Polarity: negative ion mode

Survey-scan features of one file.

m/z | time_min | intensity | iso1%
300.792 | 2.96 | 1.6e1 | -
316.878 | 2.99 | 8.1e0 | -
296.793 | 3.04 | 8.1e0 | -
308.793 | 3.10 | 1.2e1 | -
115.922 | 3.13 | 1.1e1 | -
192.891 | 3.20 | 5.1e0 | -
352.857 | 3.21 | 6.1e0 | -
188.893 | 3.23 | 9.1e0 | -
220.833 | 3.23 | 9.1e0 | -
394.842 | 3.28 | 1.0e1 | -
148.900 | 3.32 | 1.1e1 | -
305.791 | 3.33 | 1.6e1 | -
142.899 | 3.38 | 1.4e1 | -
646.881 | 3.38 | 1.1e1 | -
489.035 | 3.40 | 1.5e1 | -
301.796 | 3.45 | 1.0e1 | -
102.944 | 3.49 | 1.3e1 | -
189.886 | 3.49 | 8.1e0 | -
310.793 | 3.50 | 8.9e0 | -
234.874 | 3.50 | 7.1e0 | -
490.675 | 3.50 | 4.1e0 | -
307.791 | 3.54 | 1.2e1 | -
220.826 | 3.54 | 1.1e1 | -
187.887 | 3.57 | 1.1e1 | -
218.829 | 3.61 | 1.3e1 | -
342.859 | 3.61 | 7.1e0 | -
187.892 | 3.62 | 1.2e1 | -
237.871 | 3.62 | 1.1e1 | -
102.952 | 3.62 | 7.9e0 | -
564.968 | 3.66 | 5.1e0 | -
148.896 | 3.67 | 1.4e1 | -
651.902 | 3.78 | 1.5e1 | -
647.980 | 3.81 | 1.6e1 | -
184.893 | 3.88 | 1.1e1 | -
247.939 | 4.00 | 1.6e1 | -
102.937 | 4.01 | 1.0e1 | -
270.869 | 4.03 | 1.1e1 | -
187.892 | 4.05 | 1.1e1 | -
222.837 | 4.05 | 9.1e0 | -
757.591 | 4.05 | 7.1e0 | -
638.067 | 4.06 | 1.6e1 | -
142.900 | 4.08 | 1.6e1 | -
148.903 | 4.10 | 1.5e1 | -
214.832 | 4.10 | 8.1e0 | -
342.857 | 4.13 | 1.0e1 | -
115.919 | 4.22 | 1.1e1 | -
806.132 | 4.27 | 1.0e1 | -
302.786 | 4.30 | 1.3e1 | -
931.284 | 4.32 | 1.3e1 | -
188.885 | 4.34 | 1.2e1 | -
184.893 | 4.37 | 8.1e0 | -
142.897 | 4.39 | 1.6e1 | -
189.891 | 4.39 | 7.1e0 | -
146.934 | 4.44 | 1.3e1 | -
303.784 | 4.51 | 1.2e1 | -
240.873 | 4.51 | 1.2e1 | -
626.996 | 4.51 | 1.0e1 | -
115.922 | 4.52 | 1.4e1 | -
188.891 | 4.52 | 1.0e1 | -
148.904 | 4.56 | 1.6e1 | -
145.899 | 4.56 | 1.6e1 | -
219.827 | 4.56 | 7.1e0 | -
220.833 | 4.61 | 1.1e1 | -
702.180 | 4.64 | 1.3e1 | -
247.944 | 4.66 | 1.5e1 | -
660.190 | 4.66 | 1.2e1 | -
401.819 | 4.66 | 1.0e1 | -
305.877 | 4.66 | 6.1e0 | -
340.853 | 4.69 | 7.1e0 | -
148.902 | 4.71 | 1.5e1 | -
103.919 | 4.73 | 7.1e0 | -
216.830 | 4.74 | 1.0e1 | -
649.170 | 4.81 | 1.3e1 | -
115.921 | 4.81 | 1.0e1 | -
137.010 | 4.83 | 1.3e1 | -
142.895 | 4.83 | 1.1e1 | -
188.888 | 4.86 | 1.5e1 | -
146.943 | 4.90 | 1.3e1 | -
148.900 | 4.95 | 1.6e1 | -
187.944 | 4.95 | 1.2e1 | -
301.797 | 5.08 | 1.4e1 | -
220.831 | 5.10 | 1.4e1 | -
188.888 | 5.12 | 1.3e1 | -
401.806 | 5.15 | 9.1e0 | -
184.892 | 5.15 | 7.7e0 | -
115.919 | 5.17 | 1.6e1 | -
187.892 | 5.22 | 1.1e1 | -
190.890 | 5.24 | 1.7e1 | -
100.932 | 5.25 | 9.1e0 | -
401.814 | 5.29 | 1.1e1 | -
103.921 | 5.31 | 5.7e0 | -
102.951 | 5.32 | 1.1e1 | -
192.893 | 5.32 | 7.5e0 | -
220.836 | 5.34 | 1.2e1 | -
145.901 | 5.39 | 1.6e1 | -
260.822 | 5.39 | 7.8e0 | -
298.806 | 5.44 | 1.3e1 | -
301.786 | 5.44 | 1.3e1 | -
237.876 | 5.44 | 1.2e1 | -
189.888 | 5.44 | 8.1e0 | -
316.870 | 5.44 | 6.1e0 | -
174.867 | 5.46 | 9.1e0 | -
188.887 | 5.53 | 1.3e1 | -
247.938 | 5.54 | 1.3e1 | -
187.892 | 5.56 | 1.4e1 | -
301.786 | 5.58 | 1.3e1 | -
190.887 | 5.59 | 1.6e1 | -
305.793 | 5.63 | 1.6e1 | -
258.828 | 5.63 | 8.6e0 | -
270.861 | 5.63 | 7.9e0 | -
186.886 | 5.65 | 1.2e1 | -
260.823 | 5.65 | 8.8e0 | -
184.891 | 5.68 | 1.5e1 | -
220.835 | 5.76 | 1.1e1 | -
270.866 | 5.76 | 1.0e1 | -
308.786 | 5.78 | 1.5e1 | -
247.940 | 5.82 | 1.3e1 | -
340.860 | 5.83 | 1.0e1 | -
697.034 | 5.85 | 1.0e1 | -
240.878 | 5.85 | 1.0e1 | -
219.833 | 5.87 | 1.0e1 | -
300.783 | 5.87 | 9.1e0 | -
260.824 | 5.87 | 8.5e0 | -
262.825 | 5.90 | 1.0e1 | -
187.891 | 5.90 | 9.1e0 | -
519.320 | 5.92 | 1.6e1 | -
303.796 | 5.92 | 1.4e1 | -
429.806 | 5.93 | 1.0e1 | -
145.899 | 5.97 | 1.5e1 | -
117.926 | 5.97 | 8.1e0 | -
592.001 | 6.02 | 9.1e0 | -
190.888 | 6.05 | 1.6e1 | -
103.919 | 6.10 | 4.3e0 | -
301.798 | 6.12 | 1.4e1 | -
187.941 | 6.12 | 4.6e0 | -
184.889 | 6.16 | 1.3e1 | -
188.887 | 6.16 | 1.1e1 | -
192.888 | 6.16 | 5.6e0 | -
102.953 | 6.17 | 6.9e0 | -
262.817 | 6.19 | 1.1e1 | -
247.946 | 6.19 | 1.0e1 | -
100.938 | 6.21 | 1.1e1 | -
366.729 | 6.21 | 4.1e0 | -
222.830 | 6.26 | 1.3e1 | -
519.325 | 6.27 | 1.1e1 | -
174.866 | 6.27 | 1.0e1 | -
320.760 | 6.29 | 1.2e1 | -
102.934 | 6.29 | 1.0e1 | -
240.872 | 6.29 | 1.0e1 | -
187.892 | 6.29 | 1.0e1 | -
218.831 | 6.31 | 1.1e1 | -
559.123 | 6.31 | 5.4e0 | -
117.929 | 6.33 | 1.0e1 | -
189.896 | 6.33 | 7.1e0 | -
100.932 | 6.38 | 1.0e1 | -
419.220 | 6.38 | 6.1e0 | -
102.947 | 6.39 | 1.2e1 | -
492.114 | 6.39 | 1.1e1 | -
192.931 | 6.39 | 5.1e0 | -
556.633 | 6.39 | 4.1e0 | -
142.902 | 6.41 | 1.5e1 | -
188.890 | 6.43 | 1.0e1 | -
435.232 | 6.43 | 9.1e0 | -
103.920 | 6.43 | 7.4e0 | -
476.114 | 6.48 | 9.1e0 | -
488.812 | 6.48 | 5.1e0 | -
264.825 | 6.50 | 8.1e0 | -
321.754 | 6.50 | 5.1e0 | -
137.012 | 6.53 | 1.6e1 | -
316.867 | 6.55 | 1.0e1 | -
363.717 | 6.55 | 7.4e0 | -
189.888 | 6.55 | 7.1e0 | -
486.664 | 6.56 | 6.1e0 | -
344.864 | 6.58 | 1.6e1 | -
187.890 | 6.58 | 1.2e1 | -
647.614 | 6.58 | 5.1e0 | -
220.833 | 6.60 | 1.1e1 | -
177.887 | 6.60 | 6.3e0 | -
420.795 | 6.60 | 5.9e0 | -
453.690 | 6.60 | 4.1e0 | -
180.852 | 6.62 | 4.1e0 | -
216.833 | 6.63 | 1.2e1 | -
187.891 | 6.67 | 1.4e1 | -
146.943 | 6.67 | 1.1e1 | -
238.877 | 6.67 | 7.1e0 | -
174.869 | 6.68 | 1.0e1 | -
306.873 | 6.68 | 4.4e0 | -
401.810 | 6.70 | 1.3e1 | -
545.317 | 6.70 | 3.0e0 | -
259.824 | 6.72 | 8.8e0 | -
300.801 | 6.73 | 1.3e1 | -
102.949 | 6.73 | 1.3e1 | -
103.923 | 6.73 | 1.0e1 | -
306.785 | 6.75 | 1.6e1 | -
342.870 | 6.75 | 1.2e1 | -
507.265 | 6.77 | 1.6e1 | -
298.792 | 6.77 | 1.2e1 | -
184.896 | 6.77 | 1.2e1 | -
380.741 | 6.77 | 9.1e0 | -
477.244 | 6.77 | 8.7e0 | -
217.830 | 6.77 | 7.7e0 | -
184.891 | 6.79 | 1.2e1 | -
256.823 | 6.79 | 8.1e0 | -
543.725 | 6.79 | 7.1e0 | -
631.636 | 6.80 | 4.1e0 | -
146.939 | 6.82 | 1.1e1 | -
117.925 | 6.82 | 7.5e0 | -
447.802 | 6.82 | 6.7e0 | -
187.940 | 6.82 | 4.1e0 | -
381.719 | 6.84 | 4.1e0 | -
270.865 | 6.85 | 1.2e1 | -
216.839 | 6.85 | 1.1e1 | -
340.864 | 6.85 | 9.1e0 | -
459.770 | 6.85 | 3.0e0 | -
627.680 | 6.87 | 6.1e0 | -
462.086 | 6.87 | 6.1e0 | -
188.892 | 6.89 | 1.0e1 | -
340.858 | 6.89 | 9.1e0 | -
222.829 | 6.89 | 8.2e0 | -
174.866 | 6.90 | 9.1e0 | -
534.700 | 6.92 | 4.1e0 | -
143.109 | 6.94 | 1.0e1 | -
301.784 | 6.94 | 6.4e0 | -
307.781 | 6.96 | 8.1e0 | -
927.439 | 6.96 | 3.0e0 | -
100.933 | 6.97 | 1.4e1 | -
186.888 | 6.97 | 1.0e1 | -
418.788 | 6.97 | 9.1e0 | -
188.888 | 6.99 | 1.6e1 | -
187.892 | 6.99 | 1.4e1 | -
481.248 | 6.99 | 1.0e1 | -
142.946 | 6.99 | 6.1e0 | -
310.787 | 7.01 | 1.4e1 | -
352.856 | 7.04 | 5.1e0 | -
970.362 | 7.06 | 4.1e0 | -
246.938 | 7.07 | 1.5e1 | -
240.872 | 7.07 | 8.1e0 | -
190.931 | 7.07 | 7.4e0 | -
142.898 | 7.09 | 1.5e1 | -
580.743 | 7.09 | 3.0e0 | -
294.797 | 7.11 | 6.1e0 | -
192.930 | 7.11 | 5.6e0 | -
258.823 | 7.13 | 7.1e0 | -
308.783 | 7.14 | 1.6e1 | -
154.946 | 7.14 | 4.1e0 | -
184.889 | 7.18 | 1.1e1 | -
247.944 | 7.18 | 1.0e1 | -
245.822 | 7.18 | 7.2e0 | -
186.937 | 7.18 | 5.1e0 | -
178.887 | 7.18 | 5.1e0 | -
404.733 | 7.18 | 4.1e0 | -
340.854 | 7.21 | 1.3e1 | -
100.935 | 7.21 | 1.1e1 | -
521.662 | 7.23 | 5.1e0 | -
402.721 | 7.23 | 4.1e0 | -
146.938 | 7.26 | 1.3e1 | -
310.789 | 7.26 | 1.1e1 | -
176.861 | 7.26 | 8.1e0 | -
214.829 | 7.28 | 1.2e1 | -
189.886 | 7.28 | 1.0e1 | -
481.102 | 7.28 | 1.0e1 | -
322.747 | 7.30 | 6.1e0 | -
240.864 | 7.31 | 1.3e1 | -
248.942 | 7.31 | 1.3e1 | -
190.927 | 7.31 | 4.1e0 | -
102.937 | 7.33 | 1.2e1 | -
624.025 | 7.33 | 8.1e0 | -
583.027 | 7.35 | 1.3e1 | -
502.070 | 7.35 | 1.2e1 | -
222.834 | 7.35 | 1.1e1 | -
218.830 | 7.35 | 9.1e0 | -
643.652 | 7.35 | 3.0e0 | -
521.074 | 7.36 | 1.5e1 | -
391.119 | 7.36 | 1.4e1 | -
117.926 | 7.36 | 1.3e1 | -
352.861 | 7.36 | 6.1e0 | -
520.083 | 7.40 | 1.6e1 | -
472.108 | 7.40 | 1.5e1 | -
526.085 | 7.40 | 1.0e1 | -
192.886 | 7.40 | 8.6e0 | -
462.686 | 7.40 | 5.5e0 | -
129.934 | 7.40 | 5.1e0 | -
493.260 | 7.43 | 1.3e1 | -
402.809 | 7.43 | 7.4e0 | -
404.706 | 7.43 | 4.1e0 | -
220.829 | 7.47 | 1.1e1 | -
100.936 | 7.48 | 1.3e1 | -
146.941 | 7.48 | 8.2e0 | -
237.877 | 7.48 | 6.1e0 | -
544.727 | 7.48 | 4.1e0 | -
308.787 | 7.50 | 1.3e1 | -
240.874 | 7.50 | 9.1e0 | -
302.786 | 7.55 | 1.6e1 | -
154.950 | 7.57 | 6.1e0 | -
143.107 | 7.57 | 4.1e0 | -
1687.128 | 7.58 | 3.0e0 | -
142.899 | 7.62 | 1.5e1 | -
250.943 | 7.62 | 1.5e1 | -
493.278 | 7.62 | 1.4e1 | -
217.832 | 7.62 | 8.1e0 | -
187.888 | 7.64 | 1.0e1 | -
112.986 | 7.64 | 9.1e0 | -
307.845 | 7.64 | 5.1e0 | -
429.805 | 7.65 | 1.1e1 | -
186.887 | 7.65 | 6.1e0 | -
291.176 | 7.65 | 6.1e0 | -
412.762 | 7.65 | 5.1e0 | -
114.936 | 7.69 | 9.1e0 | -
410.757 | 7.69 | 5.1e0 | -
270.868 | 7.70 | 1.1e1 | -
104.927 | 7.70 | 6.1e0 | -
102.948 | 7.72 | 1.4e1 | -
186.891 | 7.72 | 9.1e0 | -
264.819 | 7.74 | 5.1e0 | -
184.893 | 7.75 | 1.0e1 | -
190.935 | 7.75 | 5.4e0 | -
142.901 | 7.81 | 1.6e1 | -
340.850 | 7.81 | 8.1e0 | -
238.873 | 7.81 | 7.1e0 | -
187.946 | 7.82 | 7.3e0 | -
216.829 | 7.82 | 6.0e0 | -
780.944 | 7.84 | 3.0e0 | -
301.788 | 7.86 | 9.1e0 | -
100.935 | 7.87 | 1.4e1 | -
189.891 | 7.87 | 8.1e0 | -
375.199 | 7.87 | 5.8e0 | -
480.162 | 7.87 | 3.0e0 | -
220.835 | 7.89 | 1.4e1 | -
308.786 | 7.89 | 1.2e1 | -
591.069 | 7.91 | 1.6e1 | -
477.122 | 7.91 | 1.4e1 | -
316.864 | 7.91 | 8.1e0 | -
242.876 | 7.91 | 5.1e0 | -
401.818 | 7.92 | 1.3e1 | -
112.987 | 7.92 | 1.0e1 | -
256.821 | 7.92 | 9.1e0 | -
300.864 | 7.92 | 5.1e0 | -
142.903 | 7.96 | 1.4e1 | -
927.396 | 7.96 | 9.1e0 | -
271.873 | 7.98 | 5.1e0 | -
250.941 | 7.99 | 1.5e1 | -
534.111 | 7.99 | 8.1e0 | -
104.932 | 8.01 | 7.7e0 | -
810.938 | 8.01 | 5.1e0 | -
521.102 | 8.04 | 1.6e1 | -
270.870 | 8.04 | 1.4e1 | -
192.895 | 8.04 | 8.1e0 | -
264.819 | 8.04 | 6.0e0 | -
306.786 | 8.06 | 1.6e1 | -
190.886 | 8.06 | 1.3e1 | -
585.081 | 8.06 | 1.0e1 | -
300.807 | 8.06 | 9.1e0 | -
547.069 | 8.08 | 1.5e1 | -
983.330 | 8.08 | 1.5e1 | -
590.073 | 8.08 | 1.4e1 | -
588.048 | 8.08 | 1.3e1 | -
541.075 | 8.08 | 1.2e1 | -
188.887 | 8.08 | 9.0e0 | -
634.038 | 8.08 | 8.1e0 | -
142.899 | 8.09 | 1.4e1 | -
476.122 | 8.09 | 1.3e1 | -
146.933 | 8.11 | 1.4e1 | -
984.298 | 8.11 | 7.1e0 | -
234.881 | 8.11 | 4.1e0 | -
190.932 | 8.13 | 4.4e0 | -
344.865 | 8.15 | 1.4e1 | -
250.945 | 8.15 | 1.4e1 | -
312.789 | 8.16 | 5.1e0 | -
117.928 | 8.20 | 1.5e1 | -
178.849 | 8.20 | 6.1e0 | -
305.859 | 8.20 | 6.1e0 | -
169.879 | 8.21 | 4.1e0 | -
102.946 | 8.23 | 1.4e1 | -
320.764 | 8.23 | 7.1e0 | -
651.644 | 8.23 | 4.5e0 | -
247.944 | 8.25 | 1.0e1 | -
112.988 | 8.28 | 1.0e1 | -
248.940 | 8.30 | 1.6e1 | -
100.937 | 8.32 | 1.3e1 | -
102.935 | 8.33 | 1.4e1 | -
220.831 | 8.33 | 9.1e0 | -
475.808 | 8.33 | 7.1e0 | -
118.931 | 8.38 | 7.1e0 | -
308.792 | 8.40 | 1.3e1 | -
103.920 | 8.40 | 1.2e1 | -
250.946 | 8.42 | 1.2e1 | -
304.800 | 8.42 | 1.1e1 | -
142.900 | 8.45 | 1.3e1 | -
174.871 | 8.45 | 1.1e1 | -
114.938 | 8.45 | 1.1e1 | -
201.152 | 8.45 | 4.1e0 | -
148.901 | 8.47 | 1.5e1 | -
607.122 | 8.49 | 5.1e0 | -
146.939 | 8.52 | 1.0e1 | -
419.238 | 8.52 | 5.1e0 | -
217.829 | 8.54 | 1.0e1 | -
429.803 | 8.54 | 8.1e0 | -
250.946 | 8.55 | 1.6e1 | -
112.987 | 8.55 | 8.1e0 | -
632.137 | 8.55 | 6.6e0 | -
